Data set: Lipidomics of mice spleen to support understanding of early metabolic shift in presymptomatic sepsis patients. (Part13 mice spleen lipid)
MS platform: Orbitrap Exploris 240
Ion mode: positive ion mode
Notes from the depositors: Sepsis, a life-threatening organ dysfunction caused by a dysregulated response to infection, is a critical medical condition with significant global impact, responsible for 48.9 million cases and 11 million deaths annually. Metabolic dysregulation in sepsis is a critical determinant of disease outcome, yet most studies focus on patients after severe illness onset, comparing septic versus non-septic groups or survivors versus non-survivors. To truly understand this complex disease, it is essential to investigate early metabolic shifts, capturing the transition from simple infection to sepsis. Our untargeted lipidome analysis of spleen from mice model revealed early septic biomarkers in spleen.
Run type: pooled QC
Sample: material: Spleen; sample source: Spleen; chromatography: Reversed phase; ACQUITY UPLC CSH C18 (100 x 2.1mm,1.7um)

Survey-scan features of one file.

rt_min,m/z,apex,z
2.00,583.208,7.4e7,-
2.01,554.176,1.8e9,1
2.01,519.139,1.5e8,1
2.01,355.070,1.4e8,1
2.01,223.064,8.5e7,-
2.01,225.043,2.7e7,-
2.01,299.062,2.6e7,-
2.01,559.131,1.9e7,1
2.01,375.094,1.9e7,1
2.01,315.093,1.8e7,1
2.01,596.223,1.8e7,-
2.01,281.052,1.1e7,-
2.01,285.010,1.0e7,-
2.01,203.086,9.6e6,-
2.02,371.101,1.6e9,1
2.02,537.149,4.1e8,1
2.02,202.078,5.2e7,1
2.02,445.120,2.8e7,1
2.02,297.082,2.4e7,1
2.02,575.105,1.7e7,1
2.02,224.063,1.3e7,-
2.02,503.107,7.6e6,-
2.04,582.207,1.4e8,-
2.05,584.205,4.7e7,1
2.05,597.224,1.0e7,1
2.07,284.331,9.0e6,1
2.16,691.530,1.4e7,1
2.16,686.574,1.3e7,1
2.22,614.143,7.5e6,-
2.24,371.101,2.1e8,1
2.24,355.070,3.4e7,1
2.24,448.185,7.6e6,1
2.25,440.410,9.3e7,1
2.25,476.217,9.9e6,1
2.30,540.124,1.6e7,1
2.30,523.097,1.2e7,1
2.36,519.139,1.2e7,1
2.41,690.141,8.4e6,1
2.42,447.099,1.4e7,1
2.44,429.089,2.9e7,1
2.44,582.207,2.1e7,1
2.60,447.099,7.9e6,1
2.91,670.242,1.6e7,1
2.92,656.226,1.2e8,-
2.92,389.112,2.3e7,1
2.92,299.062,1.3e7,1
2.93,628.195,3.6e9,1
2.93,371.101,3.7e8,1
2.93,223.064,2.6e8,-
2.93,445.120,1.2e8,1
2.93,593.158,9.2e7,1
2.93,355.070,6.9e7,1
2.93,224.062,3.3e7,1
2.93,225.043,1.9e7,-
2.93,633.150,1.7e7,-
2.93,429.089,1.3e7,1
2.93,634.151,1.2e7,1
2.93,285.010,9.0e6,-
2.94,611.168,1.7e8,1
2.94,202.078,5.6e7,1
2.94,241.074,1.3e7,-
2.94,297.082,1.1e7,1
2.94,227.022,7.7e6,-
2.95,657.227,6.9e7,-
2.95,225.060,2.6e7,-
2.95,203.086,1.3e7,-
2.96,649.124,1.8e7,1
2.97,658.225,5.1e7,1
3.06,615.142,9.4e6,-
3.16,381.298,2.7e7,1
3.17,742.637,1.3e7,1
3.18,690.139,9.6e6,1
3.18,747.592,7.8e6,1
3.20,614.143,7.1e7,1
3.21,593.158,1.2e7,1
3.23,522.204,3.7e8,1
3.23,550.235,2.5e7,1
3.23,429.089,2.2e7,1
3.23,505.178,1.1e7,1
3.23,449.115,1.0e7,1
3.24,445.120,4.2e8,1
3.24,202.078,9.6e6,1
3.25,630.172,1.7e7,1
3.25,658.203,7.4e6,1
3.27,554.176,6.7e7,1
3.28,519.139,4.0e7,1
3.28,447.099,1.3e7,1
3.29,468.441,5.1e7,1
3.29,503.107,1.4e7,1
3.29,524.130,1.1e7,1
3.29,778.211,7.9e6,1
3.29,507.103,7.4e6,1
3.30,656.226,2.1e7,1
3.30,611.168,1.7e7,1
3.30,521.117,1.7e7,1
3.30,568.192,1.1e7,1
3.30,631.194,1.0e7,1
3.34,371.316,2.3e7,1
3.34,416.373,8.5e6,1
3.34,393.298,8.1e6,1
3.35,593.158,9.4e6,1
3.44,371.101,7.7e7,1
3.44,478.178,7.2e7,1
3.44,297.082,1.2e7,-
3.44,355.070,8.7e6,1
3.45,656.226,2.0e7,1
3.45,593.158,1.9e7,1
3.45,431.068,1.6e7,1
3.46,538.145,3.2e7,1
3.46,521.118,1.6e7,1
3.46,611.168,7.3e6,1
3.47,630.172,6.7e7,1
3.47,658.203,1.6e7,1
3.47,595.134,1.5e7,1
3.47,635.128,8.9e6,1
3.58,538.144,4.6e8,1
3.58,521.118,3.5e8,1
3.58,566.176,4.3e7,1
3.58,299.062,1.6e7,-
3.58,223.064,9.3e6,-
3.58,580.192,8.6e6,1
3.62,478.178,9.2e6,1
3.62,355.070,7.7e6,1
3.70,532.391,2.4e7,1
3.71,540.426,8.6e6,-
3.73,758.275,2.9e7,1
3.73,734.241,1.0e7,-
3.74,702.213,5.1e9,1
3.74,730.245,9.5e7,1
3.74,445.120,9.1e7,1
3.74,371.101,8.8e7,1
3.74,355.070,4.0e7,1
3.74,297.082,2.3e7,1
3.74,299.062,1.8e7,1
3.74,723.142,1.7e7,-
3.74,519.139,9.6e6,1
3.74,431.086,8.1e6,-
3.74,729.225,7.4e6,-
3.76,667.176,9.2e7,1
3.76,202.078,6.5e7,1
3.76,685.187,5.8e7,1
3.76,223.064,3.9e7,-
3.76,315.093,2.9e7,1
3.76,429.089,2.8e7,-
3.76,707.168,2.5e7,1
3.76,359.029,1.9e7,1
3.76,463.130,1.5e7,1
3.76,430.089,1.3e7,-
3.76,225.043,1.1e7,-
3.76,285.009,9.1e6,-
3.77,744.262,1.7e7,-
3.77,203.086,1.3e7,-
3.77,725.142,1.1e7,1
3.78,724.143,1.2e7,-
3.79,593.158,4.1e7,-
3.79,594.158,2.8e7,1
3.79,760.276,1.5e7,1
3.79,745.263,1.4e7,1
3.80,733.243,2.3e7,-
3.80,629.195,1.6e7,-
3.81,630.194,1.1e7,1
3.81,521.118,8.4e6,1
3.96,688.162,6.6e7,1
4.04,732.222,1.9e7,1
4.04,669.154,1.2e7,1
4.04,822.147,1.1e7,1
4.04,760.254,7.5e6,1
4.05,706.193,7.6e6,1
4.09,852.230,8.6e6,1
4.11,667.176,6.8e7,1
4.11,595.137,1.7e7,1
4.12,730.245,2.0e7,1
4.12,706.211,9.7e6,1
4.16,596.223,1.0e9,1
4.16,519.139,1.5e8,1
4.16,371.101,1.2e7,1
4.16,299.062,7.8e6,1
4.17,624.254,4.4e7,1
4.17,503.107,1.1e7,1
4.17,202.078,1.0e7,1
4.20,822.147,8.5e6,1
4.21,642.210,1.6e7,1
4.27,730.245,1.5e7,1
4.27,685.187,8.3e6,1
4.35,762.180,1.9e8,1
4.38,822.147,1.1e7,1
4.40,790.212,1.9e7,1
4.43,667.177,1.4e7,1
4.43,780.191,1.1e7,1
4.47,552.197,1.7e8,1
4.47,371.101,3.3e7,1
4.47,445.120,1.3e7,1
4.56,640.195,2.8e7,1
4.57,612.163,7.5e8,1
4.57,595.137,3.7e7,1
4.57,202.078,7.6e6,1
4.71,552.197,5.2e7,1
4.73,804.264,1.3e8,1
4.74,445.120,2.6e7,1
4.74,818.281,1.8e7,-
4.74,835.293,1.2e7,-
4.76,741.195,7.4e7,1
4.76,371.101,3.0e7,1
4.76,355.070,2.6e7,1
4.76,781.186,2.0e7,1
4.76,429.089,1.0e7,-
4.77,776.232,4.6e9,1
4.77,202.078,5.1e7,1
4.77,299.062,2.2e7,-
4.77,797.161,2.0e7,1
4.77,359.028,1.5e7,1
4.77,223.064,1.1e7,-
4.77,503.107,8.4e6,-
4.78,777.158,1.6e7,-
4.78,778.157,1.5e7,-
4.78,389.112,1.2e7,1
4.78,203.086,1.0e7,-
4.78,225.043,8.8e6,-
4.78,817.259,7.5e6,-
4.78,803.245,7.4e6,-
4.79,819.284,1.4e7,-
4.79,777.112,8.6e6,-
4.80,820.281,1.2e7,1
4.81,832.295,4.2e7,1
4.81,670.468,1.4e7,1
4.83,726.530,1.1e7,1
4.86,552.197,3.2e7,1
4.93,762.180,2.8e8,1
4.93,745.154,1.2e7,1
4.94,790.211,1.6e7,1
4.96,702.214,1.2e7,-
4.97,836.199,1.9e7,1
5.00,519.139,1.3e7,1
5.03,568.457,1.1e7,1
5.26,669.155,9.4e6,1
5.27,686.182,2.9e7,1
5.29,818.242,7.8e6,1
5.30,790.211,5.0e7,1
5.31,762.180,2.7e8,1
5.31,804.226,1.1e7,1
5.31,783.110,9.4e6,1
5.32,767.135,8.2e6,-
5.34,612.200,7.5e6,1
5.39,854.569,8.3e6,1
5.43,670.242,1.2e9,1
5.43,593.158,3.8e7,1
5.43,698.273,3.0e7,1
5.43,912.197,2.0e7,-
5.43,913.198,1.9e7,1
5.43,202.078,1.1e7,1
5.43,355.070,1.1e7,1
5.46,716.229,1.2e7,1
5.55,790.212,2.5e7,1
5.56,762.180,6.1e7,1
5.56,818.242,7.8e6,1
5.68,912.197,3.2e7,1
5.68,940.228,1.6e7,1
5.68,612.200,1.1e7,1
5.69,968.260,8.9e6,1
5.75,686.182,5.0e8,1
5.75,742.244,4.1e7,1
5.75,830.569,9.7e6,1
5.75,780.553,8.9e6,1
5.75,714.214,8.6e6,1
5.77,836.199,2.9e7,1
5.84,912.197,5.8e7,1
5.84,940.228,1.6e7,1
5.85,968.260,2.0e7,1
5.88,626.215,3.2e8,1
5.88,654.247,1.3e7,1
5.89,371.101,1.6e7,1
5.98,762.180,6.1e7,1
5.98,790.212,1.3e7,1
5.99,593.158,2.6e7,1
5.99,756.554,1.5e7,1
5.99,670.242,8.4e6,-
6.08,806.569,3.8e7,1
6.08,702.214,3.2e7,1
6.08,685.187,1.7e7,-
6.08,686.186,1.4e7,-
6.08,687.185,1.0e7,1
6.08,595.136,9.6e6,1
6.11,878.282,1.0e8,-
6.11,881.282,4.0e7,1
6.13,906.314,6.0e7,1
6.13,891.277,8.2e6,-
6.14,202.078,4.6e7,1
6.14,892.299,1.9e7,1
6.14,871.179,1.7e7,1
6.14,852.335,1.2e7,-
6.14,857.201,1.0e7,-
6.14,203.086,8.3e6,-
6.15,850.252,3.9e9,1
6.15,815.214,3.2e7,1
6.15,355.070,2.5e7,1
6.15,852.164,1.4e7,1
6.15,359.029,1.1e7,1
6.15,445.120,1.1e7,1
6.15,268.978,8.9e6,-
6.17,879.283,8.2e7,1
6.17,371.101,1.6e7,1
6.17,851.167,1.5e7,-
6.17,299.062,1.5e7,1
6.24,564.251,1.1e7,1
6.26,626.216,5.7e7,1
6.30,731.246,1.5e7,1
6.30,744.260,7.7e6,1
6.31,702.214,2.3e8,1
6.31,685.187,5.7e7,1
6.31,595.137,5.0e7,1
6.33,730.245,2.2e7,-
6.34,782.569,4.0e7,1
6.34,836.199,3.8e7,1
6.34,912.197,1.2e7,1
6.34,819.172,8.1e6,1
6.35,754.562,1.1e7,1
6.35,698.499,1.0e7,1
6.46,626.215,3.9e7,1
6.47,760.201,9.0e6,1
6.54,728.230,1.2e7,-
6.55,702.214,7.2e8,1
6.55,595.137,1.3e8,1
6.55,685.187,3.5e7,1
6.55,579.106,9.0e6,1
6.56,667.177,6.6e7,1
6.56,730.245,4.8e7,1
6.56,723.143,1.2e7,1
6.56,563.074,1.2e7,1
6.56,651.145,1.1e7,1
6.57,744.260,1.5e7,1
6.57,202.078,9.2e6,1
6.57,729.230,7.6e6,-
6.58,707.169,1.4e7,1
6.62,914.196,1.1e7,-
6.63,756.554,9.8e6,1
6.65,744.554,1.1e7,1
6.71,703.575,2.5e8,1
6.77,836.199,1.2e7,1
6.82,806.569,7.4e7,1
6.86,940.228,7.6e6,1
6.87,912.197,1.4e7,1
6.90,706.538,2.6e7,1
7.03,832.585,1.1e7,1
7.05,836.544,1.2e7,1
7.17,667.176,1.4e7,1
7.17,800.322,8.3e6,1
7.18,744.260,1.0e9,1
7.18,772.292,4.1e7,1
7.21,202.078,1.1e7,1
7.21,790.247,7.4e6,-
7.22,760.201,1.5e7,1
7.23,536.165,2.5e7,1
7.29,732.554,5.9e7,1
7.29,904.591,3.1e7,1
7.33,782.569,5.9e8,1
7.33,764.523,2.7e7,1
7.33,804.551,2.0e7,1
7.50,760.201,2.1e8,1
7.50,816.263,1.7e7,1
7.50,894.277,1.6e7,1
7.50,873.160,1.0e7,1
7.50,857.185,9.4e6,1
7.51,908.293,2.2e7,1
7.51,817.194,1.9e7,1
7.51,202.078,7.7e6,-
7.53,880.262,3.9e7,1
7.54,852.230,1.5e8,1
7.54,790.538,1.2e7,-
7.55,836.199,1.6e7,1
7.56,686.219,9.1e6,1
7.57,808.585,1.3e8,1
7.58,812.544,1.9e7,1
7.62,758.569,5.6e8,1
7.63,780.551,1.2e7,1
7.65,776.232,1.5e8,1
7.65,741.195,8.9e7,1
7.65,669.155,1.8e7,1
7.67,804.264,3.8e7,1
7.69,818.279,1.0e7,1
7.69,797.161,8.1e6,1
7.83,700.234,2.4e8,1
7.83,728.266,1.3e7,1
7.86,880.261,8.1e6,1
7.87,784.585,1.0e8,1
7.87,834.601,1.7e7,1
7.87,852.229,1.4e7,1
7.88,740.522,2.7e7,1
7.95,720.554,1.4e7,1
8.00,984.331,1.6e7,-
8.00,924.174,1.2e7,-
8.00,203.086,8.3e6,-
8.01,945.199,1.2e7,1
8.02,890.233,1.5e7,1
8.02,926.172,1.3e7,-
8.02,932.270,1.1e7,1
8.04,980.333,6.3e7,-
8.04,202.078,3.7e7,1
8.04,966.316,2.0e7,1
8.04,889.233,1.7e7,-
8.04,969.319,8.0e6,1
